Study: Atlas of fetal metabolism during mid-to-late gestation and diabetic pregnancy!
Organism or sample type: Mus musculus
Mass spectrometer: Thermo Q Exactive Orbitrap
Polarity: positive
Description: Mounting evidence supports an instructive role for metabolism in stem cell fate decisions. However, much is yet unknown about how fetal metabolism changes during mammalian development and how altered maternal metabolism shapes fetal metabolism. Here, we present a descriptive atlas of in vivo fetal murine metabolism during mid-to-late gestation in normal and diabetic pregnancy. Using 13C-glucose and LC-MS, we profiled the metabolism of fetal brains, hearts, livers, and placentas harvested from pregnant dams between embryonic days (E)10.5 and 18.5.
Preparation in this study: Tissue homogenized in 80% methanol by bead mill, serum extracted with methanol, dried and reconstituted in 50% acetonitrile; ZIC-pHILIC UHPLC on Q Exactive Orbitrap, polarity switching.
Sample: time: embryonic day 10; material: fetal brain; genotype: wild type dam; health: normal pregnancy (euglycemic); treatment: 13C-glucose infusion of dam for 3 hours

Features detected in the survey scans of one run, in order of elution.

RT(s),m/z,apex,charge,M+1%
11,167.1540,1.8e4,-,-
14,212.1267,6.1e4,-,-
14,212.1742,4.8e4,-,-
14,210.1964,5.2e3,-,-
14,426.1630,4.2e3,-,-
18,212.0603,6.0e4,-,-
25,171.1201,7.9e3,-,-
28,399.2116,4.9e3,-,-
28,233.9820,3.9e3,-,-
35,370.1850,4.5e3,-,-
35,135.1167,4.4e3,-,-
35,104.0743,3.7e3,-,-
38,229.1262,5.1e3,-,-
38,239.2366,4.7e3,-,-
38,645.1240,4.6e3,-,-
38,78.9562,3.8e3,-,-
38,199.0963,3.8e3,-,-
41,212.0622,6.9e4,-,-
41,213.1803,4.6e3,-,-
45,212.0906,1.4e5,-,-
45,157.1697,4.7e4,1,12
45,207.1335,4.7e3,-,-
45,284.2939,4.1e3,-,-
48,171.1374,2.0e4,-,-
48,126.0525,5.7e3,-,-
48,221.0737,4.5e3,-,-
52,212.1296,6.9e4,1,7
52,212.0113,6.7e4,-,-
52,212.1156,1.2e4,-,-
52,171.0886,9.9e3,-,-
52,104.0826,8.6e3,-,-
52,213.1477,5.4e3,-,-
52,278.0833,4.5e3,-,-
52,100.0396,4.1e3,-,-
52,460.0336,3.8e3,-,-
59,212.1790,6.2e4,-,-
59,405.1983,1.2e4,-,-
59,171.0548,7.6e3,-,-
59,245.2106,4.8e3,-,-
59,183.1377,4.5e3,-,-
59,173.1363,4.0e3,-,-
59,220.1771,3.9e3,-,-
62,266.9141,4.7e3,-,-
62,262.1236,4.7e3,-,-
62,299.1595,4.4e3,-,-
65,171.1202,7.4e3,-,-
65,433.0411,5.0e3,-,-
65,333.1678,4.9e3,-,-
65,227.1634,4.7e3,-,-
69,391.9594,6.6e3,-,-
69,315.1488,5.4e3,-,-
69,184.9657,4.7e3,-,-
69,182.0478,4.6e3,-,-
69,627.1131,4.6e3,-,-
69,308.0902,4.5e3,-,-
69,163.0750,4.4e3,-,-
69,424.3618,4.3e3,-,-
69,255.2312,4.3e3,-,-
72,212.0532,1.8e4,-,-
72,317.1532,4.8e3,-,-
72,167.0813,3.7e3,-,-
79,423.1818,5.1e4,-,-
85,509.2788,2.5e5,-,-
85,812.5432,2.2e5,-,-
90,84.6200,2.6e5,-,-
90,296.2944,2.4e5,-,-
90,87.1752,2.0e5,-,-
90,84.3961,2.0e5,-,-
90,85.5071,1.8e5,-,-
90,71.0847,1.6e5,-,-
93,570.4570,2.7e5,-,-
93,210.1850,2.7e5,-,-
93,87.3992,2.5e5,-,-
93,322.2945,2.3e5,-,-
93,728.5207,2.1e5,-,-
93,78.5034,1.8e5,-,-
96,141.1366,2.5e5,-,-
96,561.1851,2.4e5,-,-
96,253.2159,2.3e5,-,-
96,280.1997,2.3e5,-,-
99,281.1413,2.6e5,-,-
99,286.2734,2.6e5,-,-
99,299.4418,2.5e5,-,-
99,364.3415,2.3e5,-,-
99,149.0231,2.3e5,-,-
99,299.3612,1.9e5,-,-
101,105.0700,2.7e5,-,-
101,340.2689,2.6e5,-,-
101,261.2209,2.6e5,-,-
101,196.1693,2.5e5,-,-
101,281.2491,2.2e5,-,-
101,118.0651,2.1e5,-,-
101,81.0694,2.1e5,-,-
101,70.8198,1.8e5,-,-
104,256.1545,2.4e5,-,-
104,332.2790,2.2e5,-,-
104,403.9894,2.2e5,-,-
107,141.0907,2.5e5,-,-
107,213.1481,2.5e5,-,-
107,240.2317,1.9e5,-,-
107,299.1665,1.9e5,-,-
110,229.1429,2.2e5,-,-
110,225.1117,2.1e5,-,-
110,211.1325,1.9e5,-,-
113,244.2267,2.4e5,-,-
113,182.1537,2.1e5,-,-
113,197.1168,1.9e5,-,-
116,315.1331,2.7e5,-,-
116,274.1643,2.5e5,-,-
116,292.2113,2.4e5,-,-
116,230.1394,2.1e5,-,-
116,219.1126,1.5e5,-,-
116,179.0633,1.3e5,-,-
119,186.1123,2.5e5,-,-
119,239.1750,2.5e5,-,-
119,121.1011,2.4e5,-,-
119,231.1698,1.9e5,-,-
119,153.0907,1.9e5,-,-
119,196.0964,1.4e5,-,-
121,124.0870,2.2e5,-,-
124,172.1159,1.5e5,-,-
124,395.3627,1.5e5,-,-
124,137.0807,1.3e5,-,-
124,217.1544,1.3e5,-,-
124,349.3138,1.3e5,-,-
124,383.3260,1.2e5,-,-
124,340.3316,8.0e4,-,-
127,662.5680,1.4e5,-,-
127,299.1693,1.2e5,-,-
127,452.3839,9.7e4,-,-
130,151.0963,2.6e5,-,-
130,168.1228,2.1e5,-,-
130,192.0687,1.8e5,-,-
130,280.2080,1.5e5,-,-
130,125.0709,8.5e4,-,-
130,128.1069,7.8e4,-,-
130,455.3332,7.3e4,-,-
134,100.0761,1.3e5,-,-
134,162.1122,1.2e5,-,-
134,197.0934,1.1e5,-,-
134,115.0755,6.3e4,-,-
137,272.2945,1.7e5,-,-
137,194.1173,1.5e5,-,-
137,210.1097,9.6e4,-,-
137,314.1462,7.4e4,-,-
137,275.1423,7.0e4,-,-
137,159.1014,5.9e4,-,-
137,158.1537,5.7e4,-,-
137,219.1741,4.7e4,-,-
140,189.1312,1.5e5,-,-
140,296.0981,1.1e5,-,-
140,132.1019,7.8e4,-,-
140,212.0138,6.1e4,-,-
140,136.0214,6.0e4,-,-
143,397.2706,7.8e4,-,-
143,532.3539,4.7e4,-,-
143,173.0808,4.4e4,-,-
143,246.1333,3.8e4,-,-
143,178.0609,3.7e4,-,-
146,218.1748,1.5e5,-,-
146,152.0704,7.7e4,-,-
146,86.0605,7.7e4,-,-
146,282.3129,7.4e4,-,-
146,739.6054,7.4e4,1,51
146,480.3150,5.8e4,-,-
146,303.1130,3.6e4,-,-
146,284.3307,3.2e4,-,-
149,240.1436,2.5e5,-,-
149,172.0966,1.1e5,-,-
149,171.1203,9.3e4,-,-
149,245.0991,8.7e4,-,-
149,131.0702,4.8e4,-,-
149,194.1385,3.7e4,-,-
149,205.0857,3.5e4,-,-
149,705.5238,3.3e4,-,-
149,302.1099,3.2e4,-,-
149,224.1854,2.9e4,-,-
152,192.1873,1.2e5,-,-
152,404.3264,8.9e4,-,-
152,154.0497,3.6e4,-,-
152,171.1376,3.3e4,-,-
155,130.0863,1.9e5,-,-
155,159.1127,7.3e4,-,-
155,237.9107,5.9e4,-,-
155,176.1280,4.5e4,-,-
155,102.0553,3.6e4,-,-
155,105.9537,2.9e4,-,-
159,210.1335,6.8e4,-,-
159,103.9554,6.3e4,-,-
159,217.1067,5.5e4,-,-
159,192.0871,5.2e4,-,-
159,161.0919,4.1e4,-,-
159,310.3288,3.6e4,-,-
159,112.0759,3.1e4,-,-
159,150.0582,2.7e4,-,-
159,226.1281,2.6e4,-,-
159,224.1489,2.5e4,-,-
162,246.1696,2.6e5,1,13
162,282.4014,2.1e5,-,-
162,212.1287,9.9e4,-,-
